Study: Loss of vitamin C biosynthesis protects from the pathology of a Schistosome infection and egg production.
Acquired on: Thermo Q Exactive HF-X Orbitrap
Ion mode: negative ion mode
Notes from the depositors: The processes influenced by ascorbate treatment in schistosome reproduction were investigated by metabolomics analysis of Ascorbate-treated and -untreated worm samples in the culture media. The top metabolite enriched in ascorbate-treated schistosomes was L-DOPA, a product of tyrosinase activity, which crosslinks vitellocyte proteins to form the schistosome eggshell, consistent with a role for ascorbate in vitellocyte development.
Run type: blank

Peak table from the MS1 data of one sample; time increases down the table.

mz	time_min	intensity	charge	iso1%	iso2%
262.029	4.72	9.8e4	-	-	-
219.081	4.72	8.9e4	-	-	-
105.019	4.72	8.4e4	-	-	-
87.024	4.73	5.5e5	-	-	-
228.000	4.73	5.4e5	-	-	-
86.994	4.73	4.6e5	-	-	-
225.088	4.73	4.5e5	-	-	-
86.025	4.73	1.5e5	-	-	-
136.034	4.73	1.3e5	-	-	-
122.022	4.73	9.8e4	-	-	-
165.067	4.73	9.8e4	-	-	-
244.998	4.73	8.6e4	-	-	-
123.904	4.73	8.5e4	-	-	-
255.159	4.75	1.3e5	-	-	-
112.040	4.75	8.3e4	-	-	-
168.050	4.75	8.3e4	-	-	-
186.041	4.75	8.2e4	-	-	-
140.986	4.77	2.1e5	-	-	-
229.997	4.77	1.6e5	-	-	-
136.863	4.77	1.0e5	-	-	-
211.986	4.77	8.4e4	-	-	-
124.004	4.77	8.0e4	-	-	-
113.991	4.77	7.2e4	-	-	-
136.991	4.79	1.1e5	-	-	-
274.070	4.79	1.1e5	-	-	-
132.868	4.81	4.7e5	-	-	-
115.004	4.81	3.4e5	-	-	-
284.162	4.81	1.4e5	-	-	-
309.171	4.81	1.3e5	-	-	-
227.016	4.81	1.1e5	-	-	-
238.109	4.81	1.0e5	-	-	-
239.140	4.81	9.6e4	-	-	-
154.947	4.81	9.5e4	-	-	-
172.098	4.81	7.3e4	-	-	-
258.146	4.83	7.4e5	1	18	-
223.020	4.83	2.4e5	-	-	-
71.014	4.83	1.9e5	-	-	-
181.009	4.83	1.4e5	-	-	-
103.957	4.83	8.6e4	-	-	-
352.105	4.83	7.5e4	-	-	-
255.227	4.85	1.9e5	-	-	-
255.225	4.85	1.4e5	-	-	-
196.065	4.85	1.1e5	-	-	-
262.955	4.85	1.0e5	-	-	-
224.068	4.85	9.5e4	-	-	-
222.030	4.85	8.8e4	-	-	-
283.176	4.85	7.2e4	-	-	-
323.146	4.87	2.4e5	-	-	-
141.048	4.87	2.2e5	-	-	-
459.327	4.87	7.4e4	-	-	-
187.109	4.89	1.3e6	1	9	-
133.051	4.89	4.6e5	-	-	-
164.067	4.89	2.5e5	-	-	-
169.098	4.89	2.5e5	-	-	-
311.169	4.89	1.4e5	-	-	-
126.905	4.89	1.2e5	-	-	-
154.015	4.89	8.1e4	-	-	-
158.995	4.89	7.4e4	-	-	-
249.049	4.91	6.5e5	-	-	-
141.020	4.91	1.5e5	-	-	-
255.241	4.91	1.4e5	-	-	-
119.947	4.91	9.2e4	-	-	-
286.067	4.91	7.2e4	-	-	-
224.166	4.93	2.4e5	-	-	-
271.105	4.93	1.2e5	-	-	-
140.035	4.93	1.1e5	-	-	-
141.021	4.93	1.1e5	-	-	-
215.068	4.93	8.4e4	-	-	-
164.068	4.94	5.1e5	-	-	-
164.112	4.94	4.0e5	-	-	-
136.863	4.94	1.6e5	-	-	-
306.083	4.94	1.4e5	-	-	-
165.068	4.94	1.3e5	-	-	-
146.962	4.94	1.1e5	-	-	-
148.048	4.94	1.1e5	-	-	-
227.104	4.94	8.1e4	-	-	-
190.037	4.96	1.7e5	-	-	-
177.040	4.96	1.4e5	-	-	-
237.089	4.96	1.1e5	-	-	-
375.160	4.96	7.3e4	-	-	-
147.045	4.98	1.5e6	1	12	-
134.865	4.98	2.3e5	-	-	-
260.060	4.98	1.1e5	-	-	-
119.032	4.98	1.0e5	-	-	-
248.054	4.98	9.8e4	-	-	-
262.049	5.00	4.2e5	1	22	-
351.133	5.00	2.9e5	-	-	-
130.084	5.00	2.3e5	-	-	-
367.107	5.00	1.2e5	-	-	-
141.924	5.00	1.1e5	-	-	-
328.078	5.00	1.0e5	-	-	-
155.071	5.00	7.0e4	-	-	-
246.075	5.02	1.2e6	1	14	-
317.148	5.02	2.3e5	-	-	-
265.023	5.02	1.5e5	-	-	-
322.061	5.02	1.4e5	-	-	-
72.009	5.02	1.3e5	-	-	-
344.052	5.02	1.0e5	-	-	-
333.122	5.02	9.8e4	-	-	-
250.053	5.02	8.6e4	-	-	-
159.965	5.02	8.5e4	-	-	-
164.068	5.04	4.4e5	-	-	-
225.413	5.04	1.6e5	-	-	-
204.064	5.04	1.4e5	-	-	-
164.084	5.04	9.5e4	-	-	-
424.152	5.04	8.6e4	-	-	-
164.079	5.04	8.1e4	-	-	-
244.130	5.06	5.2e5	1	13	-
164.075	5.06	3.2e5	-	-	-
185.155	5.06	1.7e5	-	-	-
130.992	5.06	1.3e5	-	-	-
238.994	5.06	1.1e5	-	-	-
145.087	5.06	9.8e4	-	-	-
191.056	5.06	8.9e4	-	-	-
340.034	5.06	8.3e4	-	-	-
127.076	5.06	7.6e4	-	-	-
171.078	5.06	7.5e4	-	-	-
222.874	5.08	2.6e5	-	-	-
171.139	5.08	2.1e5	-	-	-
279.233	5.08	1.3e5	-	-	-
273.076	5.08	1.2e5	-	-	-
159.103	5.08	9.7e4	-	-	-
162.940	5.10	5.2e5	-	-	-
224.871	5.10	2.5e5	-	-	-
255.156	5.10	1.8e5	-	-	-
283.255	5.10	1.3e5	-	-	-
147.963	5.10	1.1e5	-	-	-
231.944	5.10	9.1e4	-	-	-
152.035	5.10	7.3e4	-	-	-
197.852	5.12	1.0e6	1	6	26
281.099	5.12	6.5e5	-	-	-
143.991	5.12	3.5e5	-	-	-
269.249	5.12	2.4e5	-	-	-
219.978	5.12	1.1e5	-	-	-
226.870	5.12	8.3e4	-	-	-
195.855	5.13	8.6e5	-	-	-
338.043	5.13	2.7e5	-	-	-
148.970	5.13	2.4e5	-	-	-
102.056	5.13	2.1e5	-	-	-
141.013	5.13	2.0e5	-	-	-
146.969	5.13	1.5e5	-	-	-
146.999	5.15	2.1e5	-	-	-
270.146	5.15	2.0e5	-	-	-
441.224	5.15	1.0e5	-	-	-
282.252	5.15	9.2e4	-	-	-
147.970	5.15	7.4e4	-	-	-
255.225	5.17	1.7e5	-	-	-
271.228	5.17	1.0e5	-	-	-
130.084	5.19	6.9e5	-	-	-
203.023	5.19	3.6e5	-	-	-
166.018	5.19	2.2e5	-	-	-
259.120	5.19	2.0e5	-	-	-
174.992	5.19	1.9e5	-	-	-
226.075	5.19	1.7e5	-	-	-
105.019	5.19	1.1e5	-	-	-
283.029	5.19	9.2e4	-	-	-
130.083	5.21	5.9e5	-	-	-
255.237	5.21	4.4e5	-	-	-
335.069	5.21	1.7e5	-	-	-
194.046	5.21	1.3e5	-	-	-
283.353	5.21	1.2e5	-	-	-
172.106	5.21	1.2e5	-	-	-
231.039	5.21	8.8e4	-	-	-
115.040	5.23	7.3e5	-	-	-
215.065	5.23	5.2e5	-	-	-
259.073	5.23	3.9e5	-	-	-
140.985	5.23	2.7e5	-	-	-
299.138	5.23	2.5e5	-	-	-
146.968	5.23	2.2e5	-	-	-
130.051	5.23	1.9e5	-	-	-
199.134	5.23	1.8e5	-	-	-
87.010	5.23	1.8e5	-	-	-
141.019	5.23	1.6e5	-	-	-
119.032	5.23	1.5e5	-	-	-
170.080	5.23	1.4e5	-	-	-
213.150	5.23	1.3e5	-	-	-
235.072	5.23	8.2e4	-	-	-
191.056	5.23	8.1e4	-	-	-
142.020	5.25	7.9e5	-	-	-
322.069	5.25	7.9e5	-	-	-
203.104	5.25	7.5e5	-	-	-
283.164	5.25	6.5e5	-	-	-
228.064	5.25	6.1e5	-	-	-
158.989	5.25	4.2e5	-	-	-
272.099	5.25	3.1e5	-	-	-
196.073	5.25	2.4e5	-	-	-
172.958	5.25	2.3e5	-	-	-
390.168	5.25	2.3e5	-	-	-
134.866	5.25	2.0e5	-	-	-
173.045	5.25	1.9e5	-	-	-
209.989	5.25	1.7e5	-	-	-
275.048	5.25	1.7e5	-	-	-
141.020	5.25	1.5e5	-	-	-
141.014	5.25	1.4e5	-	-	-
155.005	5.25	1.2e5	-	-	-
116.072	5.25	1.2e5	-	-	-
327.181	5.25	1.1e5	-	-	-
154.087	5.25	1.0e5	-	-	-
240.970	5.27	9.5e5	-	-	-
144.002	5.27	8.5e5	-	-	-
228.000	5.27	7.8e5	-	-	-
319.095	5.27	5.0e5	1	10	-
133.031	5.27	5.0e5	-	-	-
131.084	5.27	4.7e5	-	-	-
229.997	5.27	3.3e5	-	-	-
254.035	5.27	3.0e5	-	-	-
174.012	5.27	2.9e5	-	-	-
181.051	5.27	2.8e5	-	-	-
144.066	5.27	2.3e5	-	-	-
138.987	5.27	1.5e5	-	-	-
207.051	5.27	1.5e5	-	-	-
237.124	5.27	1.5e5	-	-	-
255.241	5.27	1.4e5	-	-	-
126.031	5.27	1.3e5	-	-	-
174.002	5.27	1.3e5	-	-	-
341.175	5.27	1.2e5	-	-	-
285.094	5.27	1.2e5	-	-	-
294.094	5.27	1.1e5	-	-	-
299.006	5.27	9.2e4	-	-	-
179.958	5.29	1.4e6	-	-	-
219.068	5.29	5.7e5	-	-	-
242.101	5.29	4.6e5	-	-	-
497.172	5.29	2.4e5	-	-	-
349.105	5.29	2.3e5	-	-	-
146.025	5.29	1.6e5	-	-	-
191.039	5.29	1.4e5	-	-	-
131.063	5.29	1.2e5	-	-	-
130.115	5.31	1.5e6	1	8	-
103.040	5.31	6.7e5	-	-	-
201.038	5.31	6.0e5	-	-	-
287.027	5.31	4.1e5	-	-	-
187.001	5.31	2.6e5	-	-	-
258.075	5.31	2.3e5	-	-	-
295.061	5.32	1.3e6	-	-	-
171.027	5.32	1.3e6	-	-	-
270.001	5.32	1.0e6	-	-	-
187.045	5.32	8.2e5	-	-	-
130.091	5.32	5.9e5	-	-	-
248.058	5.32	3.7e5	-	-	-
171.015	5.32	2.3e5	-	-	-
237.161	5.32	1.6e5	-	-	-
89.039	5.34	1.5e6	-	-	-
290.041	5.34	4.2e5	-	-	-
234.976	5.34	2.6e5	-	-	-
113.024	5.34	2.2e5	-	-	-
143.021	5.34	1.9e5	-	-	-
121.039	5.34	1.8e5	-	-	-
128.072	5.34	1.6e5	-	-	-
448.891	5.36	6.1e5	-	-	-
242.966	5.36	5.7e5	-	-	-
350.867	5.36	2.9e5	-	-	-
115.021	5.38	1.3e6	-	-	-
194.906	5.38	1.0e6	-	-	-
244.965	5.38	6.3e5	-	-	-
77.889	5.38	1.9e5	-	-	-
308.927	5.40	1.2e6	-	-	-
206.994	5.40	7.2e5	-	-	-
173.093	5.40	5.5e5	-	-	-
480.838	5.40	5.2e5	-	-	-
252.970	5.40	4.3e5	-	-	-
184.984	5.40	2.8e5	-	-	-
285.271	5.40	2.2e5	-	-	-
119.011	5.40	1.8e5	-	-	-
187.045	5.42	1.1e6	-	-	-
91.029	5.42	1.0e6	-	-	-
179.056	5.42	5.4e5	-	-	-
213.950	5.42	4.1e5	-	-	-
348.870	5.42	3.5e5	-	-	-
185.118	5.42	3.3e5	-	-	-
222.968	5.42	3.0e5	-	-	-
231.036	5.42	2.9e5	-	-	-
330.921	5.44	1.3e6	-	-	-
324.904	5.44	9.6e5	-	-	-
346.895	5.44	7.9e5	-	-	-
306.069	5.44	6.3e5	-	-	-
464.865	5.44	6.1e5	-	-	-
426.896	5.44	4.7e5	-	-	-
582.835	5.44	4.1e5	-	-	-
199.170	5.44	3.9e5	-	-	-
566.860	5.44	3.1e5	-	-	-
490.981	5.44	2.7e5	-	-	-
442.873	5.44	2.2e5	-	-	-
177.957	5.44	2.1e5	-	-	-
213.186	5.44	1.6e5	-	-	-
94.975	5.46	1.5e6	-	-	-
89.019	5.46	9.0e5	-	-	-
268.946	5.46	7.9e5	-	-	-
473.031	5.46	7.1e5	-	-	-
89.019	5.46	5.4e5	-	-	-
96.959	5.46	4.3e5	-	-	-
489.005	5.46	3.5e5	-	-	-
247.014	5.46	3.0e5	-	-	-
192.965	5.48	1.1e6	-	-	-
79.944	5.48	8.1e5	-	-	-
199.072	5.48	6.4e5	-	-	-
192.958	5.48	5.6e5	-	-	-
137.037	5.48	2.8e5	-	-	-
114.024	5.48	2.5e5	-	-	-
136.070	5.49	6.9e5	-	-	-
210.044	5.49	6.7e5	-	-	-
181.072	5.49	5.6e5	-	-	-
356.065	5.49	5.5e5	-	-	-
467.014	5.49	3.2e5	-	-	-
131.093	5.49	3.1e5	-	-	-
120.038	5.51	7.5e5	-	-	-
96.994	5.51	3.8e5	-	-	-
130.051	5.51	3.6e5	-	-	-
202.026	5.51	3.3e5	-	-	-
77.878	5.51	2.9e5	-	-	-
80.957	5.51	2.5e5	-	-	-
357.057	5.53	5.9e5	-	-	-
158.082	5.53	4.2e5	-	-	-
451.049	5.53	4.1e5	-	-	-
300.493	5.53	4.0e5	-	-	-
148.046	5.53	3.3e5	-	-	-
631.116	5.53	2.8e5	-	-	-
89.026	5.55	1.3e6	-	-	-
92.051	5.55	1.2e6	-	-	-
157.087	5.55	6.3e5	-	-	-
257.240	5.55	4.5e5	-	-	-
300.491	5.55	4.5e5	-	-	-
95.225	5.55	2.9e5	-	-	-
171.103	5.57	1.3e6	-	-	-
94.984	5.57	1.1e6	-	-	-
225.416	5.57	9.6e5	-	-	-
192.067	5.57	3.3e5	-	-	-
77.833	5.57	3.3e5	-	-	-
241.218	5.57	2.7e5	-	-	-
77.822	5.57	2.4e5	-	-	-
149.047	5.59	7.1e5	-	-	-
224.023	5.59	6.5e5	-	-	-
77.889	5.59	2.5e5	-	-	-
122.025	5.59	2.4e5	-	-	-
281.098	5.61	5.1e5	-	-	-
150.039	5.61	5.0e5	-	-	-
136.044	5.61	4.7e5	-	-	-
227.202	5.61	4.2e5	-	-	-
269.212	5.63	4.4e5	-	-	-
93.972	5.63	3.0e5	-	-	-
395.080	5.63	2.6e5	-	-	-
352.082	5.65	5.3e5	-	-	-
297.244	5.65	3.3e5	-	-	-
237.065	5.66	8.0e5	-	-	-
281.249	5.66	3.8e5	-	-	-
128.008	5.68	1.2e6	-	-	-
335.069	5.68	8.4e5	-	-	-
247.014	5.68	7.9e5	-	-	-
185.118	5.68	3.8e5	-	-	-
239.019	5.68	3.2e5	-	-	-
238.056	5.68	2.8e5	-	-	-
237.111	5.70	1.5e6	-	-	-
168.836	5.70	1.4e6	-	-	-
237.104	5.70	1.1e6	-	-	-
237.077	5.70	1.0e6	-	-	-
172.830	5.70	9.3e5	-	-	-
259.074	5.70	4.8e5	-	-	-
106.981	5.70	3.4e5	-	-	-
193.065	5.70	3.0e5	-	-	-
171.139	5.70	3.0e5	-	-	-
255.239	5.70	2.9e5	-	-	-
129.056	5.72	7.5e5	-	-	-
238.162	5.72	6.6e5	-	-	-
129.032	5.72	4.0e5	-	-	-
269.249	5.72	2.5e5	-	-	-
136.008	5.74	8.0e5	-	-	-
143.071	5.74	7.9e5	-	-	-
315.120	5.74	6.6e5	-	-	-
93.973	5.74	5.3e5	-	-	-
240.133	5.74	5.0e5	-	-	-
234.107	5.74	4.5e5	-	-	-
236.134	5.74	4.5e5	-	-	-
203.086	5.74	2.6e5	-	-	-
77.855	5.74	2.0e5	-	-	-
111.020	5.76	7.2e5	-	-	-
499.168	5.76	7.0e5	-	-	-
494.192	5.76	4.6e5	-	-	-
257.078	5.76	3.6e5	-	-	-
102.021	5.76	2.7e5	-	-	-
122.025	5.76	2.4e5	-	-	-
81.953	5.76	2.4e5	-	-	-
164.012	5.78	1.4e6	-	-	-
237.113	5.78	1.2e6	-	-	-
179.056	5.78	1.1e6	-	-	-
389.125	5.78	1.1e6	-	-	-
75.009	5.78	9.7e5	-	-	-
448.179	5.78	8.5e5	-	-	-
370.162	5.78	8.0e5	-	-	-
124.991	5.78	7.9e5	-	-	-
155.010	5.78	6.7e5	-	-	-
146.046	5.78	6.6e5	-	-	-
249.109	5.78	6.0e5	-	-	-
166.009	5.78	5.8e5	-	-	-
139.007	5.78	4.6e5	-	-	-
299.092	5.78	3.8e5	-	-	-
220.083	5.78	3.8e5	-	-	-
189.088	5.78	3.6e5	-	-	-
224.093	5.78	3.2e5	-	-	-
136.863	5.78	2.7e5	-	-	-
143.108	5.78	2.3e5	-	-	-
163.061	5.78	2.2e5	-	-	-
